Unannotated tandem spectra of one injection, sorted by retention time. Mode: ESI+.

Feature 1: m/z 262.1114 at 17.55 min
• {53.031, 37}
• {70.897, 40}
• {73.048, 429}
• {91.058, 630}
• {93.061, 46}
• {140.905, 41}
• {218.947, 125}
• {221.085, 158}
• {239.095, 999}

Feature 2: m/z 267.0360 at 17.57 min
• {73.048, 825}
• {91.058, 999}
• {120.107, 41}
• {132.177, 41}
• {187.012, 43}
• {225.043, 59}
• {227.023, 116}
• {229.002, 448}
• {240.948, 143}
• {247.013, 50}
• {248.990, 44}
• {252.955, 57}
• {252.983, 270}
• {265.020, 110}
• {267.036, 260}

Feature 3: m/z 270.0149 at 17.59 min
• {56.378, 925}
• {141.498, 999}
• {147.543, 896}

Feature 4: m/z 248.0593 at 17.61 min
• {63.054, 28}
• {100.076, 32}
• {220.197, 101}
• {225.043, 999}
• {227.022, 118}

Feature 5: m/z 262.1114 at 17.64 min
• {73.048, 313}
• {91.058, 478}
• {216.100, 43}
• {220.081, 86}
• {220.101, 82}
• {221.085, 175}
• {239.095, 999}
• {246.882, 39}

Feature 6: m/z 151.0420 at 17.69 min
• {73.048, 568}
• {74.088, 320}
• {93.055, 536}
• {109.065, 365}
• {151.042, 999}

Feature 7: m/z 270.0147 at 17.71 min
• {73.010, 429}
• {91.057, 411}
• {220.956, 950}
• {220.979, 999}
• {267.997, 975}

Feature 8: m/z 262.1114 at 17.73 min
• {73.048, 521}
• {91.058, 688}
• {144.035, 48}
• {183.164, 41}
• {208.792, 46}
• {221.085, 203}
• {239.095, 999}

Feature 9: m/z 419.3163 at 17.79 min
• {57.071, 487}
• {71.086, 999}
• {85.102, 546}
• {149.024, 798}
• {158.947, 45}
• {165.898, 48}
• {198.866, 43}
• {218.195, 183}
• {325.761, 47}

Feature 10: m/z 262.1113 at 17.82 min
• {73.047, 250}
• {91.058, 457}
• {221.086, 210}
• {239.095, 999}

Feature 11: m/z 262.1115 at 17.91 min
• {73.048, 353}
• {91.058, 582}
• {137.917, 37}
• {183.163, 41}
• {221.085, 202}
• {239.095, 999}

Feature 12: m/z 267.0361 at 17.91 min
• {73.048, 365}
• {85.057, 93}
• {91.058, 999}
• {219.870, 308}
• {219.892, 113}
• {225.043, 102}
• {229.003, 328}
• {252.985, 187}
• {265.021, 179}
• {267.036, 235}

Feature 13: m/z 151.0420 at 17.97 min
• {77.024, 529}
• {91.058, 774}
• {93.020, 420}
• {93.037, 604}
• {93.055, 525}
• {112.123, 433}
• {121.901, 364}
• {151.041, 999}

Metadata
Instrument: Q Exactive HF
Run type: blank
Dataset: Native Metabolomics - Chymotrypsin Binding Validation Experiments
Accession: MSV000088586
